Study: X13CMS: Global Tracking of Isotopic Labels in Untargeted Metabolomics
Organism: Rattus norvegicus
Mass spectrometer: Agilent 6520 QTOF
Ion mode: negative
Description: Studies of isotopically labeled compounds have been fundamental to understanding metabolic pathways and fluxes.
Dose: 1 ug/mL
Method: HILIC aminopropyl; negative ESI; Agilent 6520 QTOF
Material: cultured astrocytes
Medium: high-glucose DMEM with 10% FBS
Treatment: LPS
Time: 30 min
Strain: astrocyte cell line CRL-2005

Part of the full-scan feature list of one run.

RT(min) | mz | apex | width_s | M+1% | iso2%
6.94 | 157.036 | 1.4e6 | 35 | 6 | -
6.95 | 114.030 | 3.7e4 | 36 | - | -
6.97 | 337.064 | 8.0e4 | 37 | - | -
6.97 | 482.292 | 2.4e4 | 18 | - | -
6.99 | 343.117 | 1.1e5 | 31 | - | -
6.99 | 551.193 | 2.8e4 | 14 | - | -
7.00 | 207.010 | 2.4e4 | 12 | - | -
7.06 | 439.224 | 2.1e4 | 14 | - | -
7.09 | 315.164 | 1.9e5 | 38 | - | -
7.42 | 61.989 | 1.8e6 | 20 | - | -
7.42 | 248.070 | 1.1e6 | 20 | - | -
7.42 | 242.050 | 1.9e5 | 20 | 8 | -
7.42 | 250.073 | 2.1e4 | 21 | - | -
7.42 | 146.965 | 1.6e4 | 9 | - | -
7.44 | 247.071 | 5.0e4 | 15 | - | -
7.44 | 244.078 | 4.8e4 | 11 | - | -
7.49 | 861.540 | 1.7e4 | 7 | 52 | -
7.50 | 129.055 | 1.8e6 | 7 | - | -
7.50 | 315.144 | 8.1e5 | 4 | - | -
7.50 | 309.120 | 1.7e5 | 8 | - | -
7.50 | 522.206 | 5.6e4 | 7 | 23 | -
7.50 | 314.138 | 3.8e4 | 4 | - | -
7.50 | 336.124 | 3.0e4 | 8 | - | -
7.50 | 271.225 | 2.1e4 | 8 | - | -
7.50 | 833.508 | 1.6e4 | 6 | - | -
7.52 | 457.306 | 3.4e4 | 8 | - | -
7.52 | 551.192 | 2.7e4 | 8 | - | -
7.53 | 483.165 | 4.9e4 | 9 | 26 | -
7.55 | 157.121 | 7.8e4 | 8 | - | -
7.55 | 343.202 | 2.3e4 | 8 | - | -
7.58 | 366.140 | 3.8e4 | 130 | - | -
7.58 | 249.063 | 2.8e4 | 32 | - | -
7.59 | 183.070 | 1.8e4 | 156 | - | -
7.63 | 351.030 | 4.6e4 | 10 | 23 | -
7.64 | 467.198 | 1.8e4 | 8 | - | -
7.67 | 316.168 | 6.3e6 | 94 | 8 | 2
7.67 | 310.148 | 1.2e6 | 96 | 15 | -
7.69 | 130.086 | 2.3e6 | 56 | 7 | 1
7.69 | 312.162 | 2.1e5 | 27 | 15 | -
7.69 | 283.162 | 1.6e4 | 85 | - | -
